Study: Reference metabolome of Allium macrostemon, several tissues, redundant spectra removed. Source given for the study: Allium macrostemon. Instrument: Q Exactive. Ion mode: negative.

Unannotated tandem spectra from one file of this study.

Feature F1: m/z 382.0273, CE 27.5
mass_to_charge <- c(59.0138, 61.9883, 73.0117, 79.9573, 104.9837, 143.9014, 173.0087)
height <- c(176, 1000, 40, 42, 40, 29, 37)

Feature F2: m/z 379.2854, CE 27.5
mass_to_charge <- c(59.0138, 61.9885, 75.9021, 99.9262, 118.9004, 179.0542, 200.8277, 224.2575, 242.1499, 294.0909, 295.0865, 347.2573, 363.1509, 379.2852)
height <- c(17, 23, 15, 25, 18, 15, 13, 14, 15, 19, 76, 75, 130, 1000)

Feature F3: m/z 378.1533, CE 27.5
mass_to_charge <- c(59.0137, 61.9883, 71.0138, 101.9810, 155.9914, 177.0916, 192.1158, 220.1467, 221.1546, 222.1577, 236.1054, 237.1094, 275.1654, 293.1762, 305.1241, 306.1319, 360.1425, 378.1531)
height <- c(23, 1000, 62, 62, 34, 20, 59, 357, 554, 51, 390, 41, 38, 93, 55, 33, 76, 494)

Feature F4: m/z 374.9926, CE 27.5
mass_to_charge <- c(59.0138, 61.9884, 132.9824, 156.9998, 174.9925, 201.0257, 217.0030, 218.0063, 374.9918)
height <- c(734, 24, 20, 21, 261, 44, 1000, 49, 66)

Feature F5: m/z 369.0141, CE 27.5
mass_to_charge <- c(63.9446, 73.0117, 102.9682, 136.9560)
height <- c(50, 1000, 96, 336)

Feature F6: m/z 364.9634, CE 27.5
mass_to_charge <- c(59.0138, 61.9883, 136.9400, 180.9414, 206.9757, 222.9520, 255.8605, 256.8587, 257.8584, 293.3446, 293.8433, 294.3441, 294.8420, 333.3245, 333.8213, 334.3217, 334.8197, 342.8274)
height <- c(57, 1000, 65, 66, 55, 790, 35, 111, 34, 71, 162, 47, 41, 67, 189, 42, 45, 38)

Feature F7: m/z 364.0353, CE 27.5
mass_to_charge <- c(59.0139, 63.9624, 76.9702, 79.9574, 105.0017, 137.0307, 152.0540, 153.0258, 192.0854, 256.0471)
height <- c(32, 1000, 31, 69, 151, 48, 348, 25, 181, 52)

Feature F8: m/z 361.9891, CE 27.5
mass_to_charge <- c(59.0138, 61.9883, 204.0000, 217.0026, 218.0059, 219.9775, 220.9972)
height <- c(82, 1000, 40, 20, 29, 531, 40)

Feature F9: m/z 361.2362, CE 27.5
mass_to_charge <- c(59.0138, 279.2328, 280.2365, 361.2359)
height <- c(184, 1000, 122, 156)

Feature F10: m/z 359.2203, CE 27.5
mass_to_charge <- c(59.0138, 277.2172, 278.2204, 359.2205)
height <- c(218, 1000, 104, 186)

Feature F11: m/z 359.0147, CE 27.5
mass_to_charge <- c(59.0138, 132.9822, 157.0359, 174.9925, 201.0255, 202.0273, 217.0030, 218.0065, 359.0151)
height <- c(886, 22, 30, 225, 233, 31, 1000, 35, 50)

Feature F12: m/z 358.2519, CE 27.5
mass_to_charge <- c(61.9883, 84.1023, 173.8187, 312.0096)
height <- c(850, 919, 975, 1000)

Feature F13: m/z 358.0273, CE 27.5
mass_to_charge <- c(61.9883)
height <- c(1000)

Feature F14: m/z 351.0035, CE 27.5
mass_to_charge <- c(63.9447, 64.9525, 73.0117, 74.0151, 79.9574, 102.9682, 104.9838, 112.9881, 135.9481, 136.9559, 142.9989, 173.0085, 174.0170, 317.0160)
height <- c(61, 31, 1000, 23, 31, 224, 209, 32, 116, 130, 24, 38, 138, 23)

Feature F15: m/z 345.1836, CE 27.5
mass_to_charge <- c(151.0033, 169.0136, 171.1038, 199.1103, 291.1967, 305.0970, 309.2077, 310.2067, 337.9210)
height <- c(145, 190, 155, 138, 269, 150, 1000, 152, 130)

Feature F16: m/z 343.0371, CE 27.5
mass_to_charge <- c(59.0138, 157.0356, 159.0152, 201.0256, 202.0274, 343.0370)
height <- c(900, 69, 28, 1000, 99, 28)

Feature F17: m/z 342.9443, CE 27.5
mass_to_charge <- c(59.0139, 71.0139, 83.0139, 99.0813, 112.9880, 134.0374, 135.0454, 137.0246, 142.9984, 149.0605, 173.0091, 174.0170, 175.0204, 179.0353, 193.0505, 235.1333, 279.0012, 311.1013)
height <- c(53, 24, 23, 24, 56, 309, 39, 24, 34, 24, 70, 1000, 33, 32, 362, 21, 135, 26)

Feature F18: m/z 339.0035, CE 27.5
mass_to_charge <- c(59.0137, 63.9447, 76.9525, 78.9681, 92.9839, 101.0067, 124.9559, 129.0018, 141.0015)
height <- c(27, 105, 167, 859, 57, 35, 1000, 124, 65)

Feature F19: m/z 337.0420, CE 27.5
mass_to_charge <- c(63.9446, 104.9838, 115.0401, 130.0874, 337.0422)
height <- c(37, 1000, 21, 104, 25)

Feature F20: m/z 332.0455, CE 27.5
mass_to_charge <- c(60.9753, 63.9624, 73.0117, 76.9703, 79.9574, 80.9654, 137.0303, 138.0378, 152.0540, 153.0570)
height <- c(82, 338, 474, 247, 276, 20, 133, 22, 1000, 44)

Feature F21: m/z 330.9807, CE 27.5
mass_to_charge <- c(73.0117, 79.9574, 80.9652, 89.0066, 112.9374, 142.9994, 152.9686, 158.9945, 240.9669, 241.9739, 330.9812)
height <- c(20, 1000, 365, 21, 27, 80, 115, 37, 200, 38, 73)

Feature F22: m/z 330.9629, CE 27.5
mass_to_charge <- c(59.0137, 63.9446, 64.9525, 70.9959, 73.0117, 79.9398, 80.9652, 95.9347, 99.0275, 102.9683, 104.9839, 127.0222, 135.9480, 136.9562, 142.9992, 158.9944, 168.9459, 330.9631)
height <- c(29, 49, 793, 25, 945, 21, 47, 83, 235, 21, 1000, 87, 25, 31, 57, 149, 21, 36)

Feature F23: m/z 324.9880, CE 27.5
mass_to_charge <- c(59.0138, 63.9446, 64.9525, 70.9960, 73.0117, 78.9681, 85.0294, 95.9169, 101.0067, 110.9403, 117.0017, 144.9963, 174.0169, 217.0175, 218.0206)
height <- c(27, 140, 979, 43, 79, 316, 62, 50, 200, 1000, 20, 30, 282, 570, 29)

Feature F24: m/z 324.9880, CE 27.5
mass_to_charge <- c(63.9447, 64.9525, 70.9960, 73.0118, 78.9682, 85.0296, 95.9168, 101.0068, 110.9404, 174.0169, 217.0176)
height <- c(101, 1000, 22, 34, 181, 32, 44, 82, 970, 155, 264)

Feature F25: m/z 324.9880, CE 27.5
mass_to_charge <- c(63.9446, 64.9525, 78.9682, 95.9168, 110.9403, 174.0166)
height <- c(187, 1000, 556, 42, 921, 21)

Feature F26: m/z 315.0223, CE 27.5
mass_to_charge <- c(63.9445, 63.9624, 64.9525, 73.0117, 104.9839, 105.0380, 137.0101, 145.0153, 145.0330, 168.9821, 300.0273)
height <- c(28, 54, 192, 1000, 47, 329, 146, 35, 55, 30, 20)

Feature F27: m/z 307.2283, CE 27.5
mass_to_charge <- c(96.9602, 307.2278)
height <- c(5, 1000)

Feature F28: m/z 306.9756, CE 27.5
mass_to_charge <- c(61.9883, 164.9639, 165.9647, 206.9744, 306.9753)
height <- c(1000, 635, 34, 243, 193)

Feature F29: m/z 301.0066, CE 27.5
mass_to_charge <- c(63.9624, 65.0032, 73.0117, 79.9574, 89.0067, 93.0346, 95.9346, 96.9423, 107.0135, 122.9581, 151.0037, 152.0118, 178.9984, 206.9939, 210.9926, 211.9948, 245.0454, 273.0403)
height <- c(603, 26, 260, 35, 24, 42, 1000, 23, 30, 140, 81, 30, 34, 23, 823, 31, 64, 85)

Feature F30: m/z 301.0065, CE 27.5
mass_to_charge <- c(63.9624, 73.0117, 79.9576, 89.0067, 95.9346, 96.9423, 104.9837, 107.0138, 122.9580, 137.9817, 151.0040, 210.9926, 211.9954, 245.0448, 273.0400)
height <- c(844, 230, 39, 33, 1000, 33, 34, 24, 186, 26, 54, 767, 27, 24, 28)

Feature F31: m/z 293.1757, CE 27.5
mass_to_charge <- c(59.0137, 71.0138, 177.0924, 192.1149, 205.1229, 218.0942, 220.1468, 221.1545, 222.1583, 236.1053, 237.1095, 293.1754)
height <- c(55, 75, 57, 50, 68, 20, 485, 1000, 74, 734, 65, 83)

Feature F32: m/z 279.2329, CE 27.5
mass_to_charge <- c(70.1838, 279.2329)
height <- c(10, 1000)

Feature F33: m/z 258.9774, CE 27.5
mass_to_charge <- c(63.9446, 64.9525, 79.9574, 80.9474, 80.9652, 95.9346, 96.9696, 106.9809, 112.9374, 130.0876, 143.9016, 144.9094, 145.0328, 152.9687, 179.0207, 195.0153, 258.9773)
height <- c(49, 151, 1000, 26, 61, 20, 24, 22, 84, 21, 66, 38, 41, 70, 104, 37, 339)

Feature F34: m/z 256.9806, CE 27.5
mass_to_charge <- c(63.9624, 64.9525, 69.9648, 69.9690, 78.9681, 95.9346, 96.9424, 110.9404, 111.0275, 145.0152, 145.0329, 165.0016, 208.9772, 256.9801)
height <- c(745, 125, 20, 38, 93, 28, 39, 224, 48, 569, 1000, 99, 191, 233)

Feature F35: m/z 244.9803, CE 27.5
mass_to_charge <- c(61.9883, 63.9446, 63.9624, 64.9525, 70.9961, 71.0137, 73.0119, 75.0274, 82.9961, 86.9910, 89.0067, 95.9346, 99.0088, 104.9839, 106.9995, 112.9880, 126.9859, 244.9804)
height <- c(32, 66, 52, 216, 98, 33, 31, 199, 79, 212, 39, 1000, 38, 136, 368, 86, 125, 371)

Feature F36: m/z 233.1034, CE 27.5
mass_to_charge <- c(59.0137, 74.9908, 93.0014, 134.9941, 136.9733, 149.0096, 150.0092, 159.0847, 161.0641, 217.0721, 218.0732, 233.1034)
height <- c(21, 68, 30, 73, 27, 724, 29, 21, 41, 1000, 68, 987)

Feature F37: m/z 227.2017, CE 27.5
mass_to_charge <- c(227.2017)
height <- c(1000)

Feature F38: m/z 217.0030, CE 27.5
mass_to_charge <- c(59.0138, 132.9819, 174.9924, 217.0030)
height <- c(1000, 27, 281, 243)

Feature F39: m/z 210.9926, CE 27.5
mass_to_charge <- c(73.0117, 95.9346, 210.9927)
height <- c(174, 1000, 127)

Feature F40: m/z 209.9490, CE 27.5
mass_to_charge <- c(61.9883, 209.9489)
height <- c(1000, 289)

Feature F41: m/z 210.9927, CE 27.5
mass_to_charge <- c(73.0117, 79.9575, 95.9346, 125.0305, 210.9926)
height <- c(199, 20, 1000, 100, 135)

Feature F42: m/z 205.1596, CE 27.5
mass_to_charge <- c(69.3317, 189.1287, 205.1596)
height <- c(27, 15, 1000)

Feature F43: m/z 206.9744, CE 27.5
mass_to_charge <- c(61.9883, 206.9745)
height <- c(1000, 65)

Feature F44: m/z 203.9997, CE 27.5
mass_to_charge <- c(59.0138, 60.0171, 61.9883)
height <- c(42, 21, 1000)

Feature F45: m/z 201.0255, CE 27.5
mass_to_charge <- c(59.0138, 157.0356, 159.0151, 201.0255)
height <- c(1000, 58, 25, 114)

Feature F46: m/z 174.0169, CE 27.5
mass_to_charge <- c(59.0137, 61.9883, 68.9969, 71.0139, 83.0137, 87.0086, 115.0039, 174.0170)
height <- c(127, 280, 111, 245, 105, 331, 284, 1000)

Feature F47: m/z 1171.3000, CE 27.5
mass_to_charge <- c(85.0296, 113.0245, 151.0038, 242.0221, 243.0297, 257.0456, 270.0171, 271.0247, 285.0405, 286.0475, 299.0201, 300.0273, 314.0432, 315.0499, 477.1038, 478.1070, 653.1360, 654.1392)
height <- c(34, 40, 27, 39, 267, 80, 66, 259, 164, 47, 71, 44, 517, 103, 1000, 67, 402, 34)

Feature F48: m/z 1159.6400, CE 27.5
mass_to_charge <- c(152.9959, 227.0325, 277.2171, 278.2207, 505.2571, 506.2602)
height <- c(285, 30, 661, 46, 1000, 78)

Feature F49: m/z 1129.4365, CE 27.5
mass_to_charge <- c(89.0245, 101.0245, 113.0246, 122.0613, 134.0613, 239.1188, 251.0823, 264.0905, 265.0982, 279.1138, 755.2926, 773.3035, 787.3198, 788.3229, 805.3301, 806.3332, 829.3306, 847.3408)
height <- c(37, 47, 33, 49, 153, 34, 40, 33, 58, 85, 42, 110, 270, 45, 1000, 153, 86, 35)

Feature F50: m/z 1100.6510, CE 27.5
mass_to_charge <- c(78.9591, 152.9955, 168.0434, 224.0689, 230.1836, 279.2328, 280.2363, 281.2394, 433.2341, 504.3099, 505.2415, 505.3130, 506.3156, 507.3181, 579.2753, 580.2707, 581.3217, 582.3251)
height <- c(300, 93, 34, 79, 30, 791, 471, 133, 31, 628, 30, 491, 354, 145, 32, 36, 1000, 96)

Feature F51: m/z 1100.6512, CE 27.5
mass_to_charge <- c(78.9590, 80.9653, 82.9611, 152.9957, 279.2327, 280.2361, 281.2379, 282.2409, 476.2786, 504.3094, 505.3128, 506.3154, 507.3154, 578.2713, 579.2662, 580.2670, 581.3214, 582.3228)
height <- c(116, 42, 33, 56, 855, 461, 153, 28, 55, 462, 323, 262, 95, 28, 63, 42, 1000, 87)

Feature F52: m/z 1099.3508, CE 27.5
mass_to_charge <- c(101.0244, 151.0038, 223.1339, 227.0350, 255.0298, 256.0354, 257.0453, 284.0325, 285.0398, 445.2078, 609.1458, 610.1487)
height <- c(30, 25, 35, 267, 476, 45, 20, 727, 198, 33, 1000, 98)

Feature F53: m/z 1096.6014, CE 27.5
mass_to_charge <- c(78.9591, 78.9859, 79.9574, 80.9652, 94.9809, 134.9759, 148.9915, 152.9863, 164.9863, 225.0074, 279.2329, 299.0441, 504.3097, 577.2686, 578.2712)
height <- c(52, 30, 58, 328, 86, 28, 35, 31, 76, 117, 255, 26, 264, 1000, 85)

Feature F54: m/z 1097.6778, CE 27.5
mass_to_charge <- c(78.9591, 80.9652, 152.9961, 168.0431, 224.0692, 279.2327, 280.2361, 504.3095, 505.3129, 577.2687, 578.2712, 578.3490)
height <- c(167, 60, 25, 27, 71, 862, 43, 1000, 76, 82, 83, 29)

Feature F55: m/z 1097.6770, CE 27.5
mass_to_charge <- c(78.9591, 79.9573, 80.9652, 94.9809, 148.9914, 152.9857, 164.9863, 225.0074, 242.0801, 279.2328, 280.2361, 504.3096, 505.3130, 577.2687, 578.2714, 578.3464, 579.2711)
height <- c(56, 34, 201, 52, 21, 24, 41, 85, 27, 1000, 54, 770, 57, 347, 343, 23, 37)

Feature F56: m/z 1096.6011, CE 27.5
mass_to_charge <- c(78.9861, 79.9574, 80.9652, 94.9809, 122.9760, 134.9756, 148.9913, 152.9860, 164.9863, 206.9971, 225.0074, 279.2328, 299.0438, 504.3098, 577.2687, 578.2711)
height <- c(24, 53, 307, 80, 30, 26, 33, 37, 63, 21, 140, 186, 27, 127, 1000, 85)

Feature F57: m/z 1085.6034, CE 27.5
mass_to_charge <- c(78.9591, 96.9697, 150.9803, 152.9959, 171.0067, 431.2202, 432.2228)
height <- c(818, 61, 26, 1000, 25, 619, 43)

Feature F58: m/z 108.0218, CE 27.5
mass_to_charge <- c(80.0268, 81.0302, 85.0443, 103.9400, 108.0218)
height <- c(1000, 74, 29, 27, 976)

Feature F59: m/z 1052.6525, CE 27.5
mass_to_charge <- c(78.9590, 152.9956, 224.0689, 255.2328, 256.2361, 257.2395, 409.2332, 480.3096, 481.3139, 482.3156, 483.3184, 526.9933, 533.6389, 557.3205, 558.3242)
height <- c(150, 59, 49, 557, 244, 100, 38, 404, 231, 164, 60, 23, 21, 1000, 76)

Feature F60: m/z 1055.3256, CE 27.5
mass_to_charge <- c(85.0295, 113.0246, 151.0037, 242.0220, 243.0297, 257.0454, 270.0170, 271.0248, 285.0405, 286.0476, 299.0198, 300.0275, 314.0433, 315.0500, 477.1039, 478.1074, 653.1364, 654.1404)
height <- c(38, 51, 27, 42, 271, 78, 51, 256, 162, 45, 64, 46, 514, 109, 1000, 84, 455, 45)
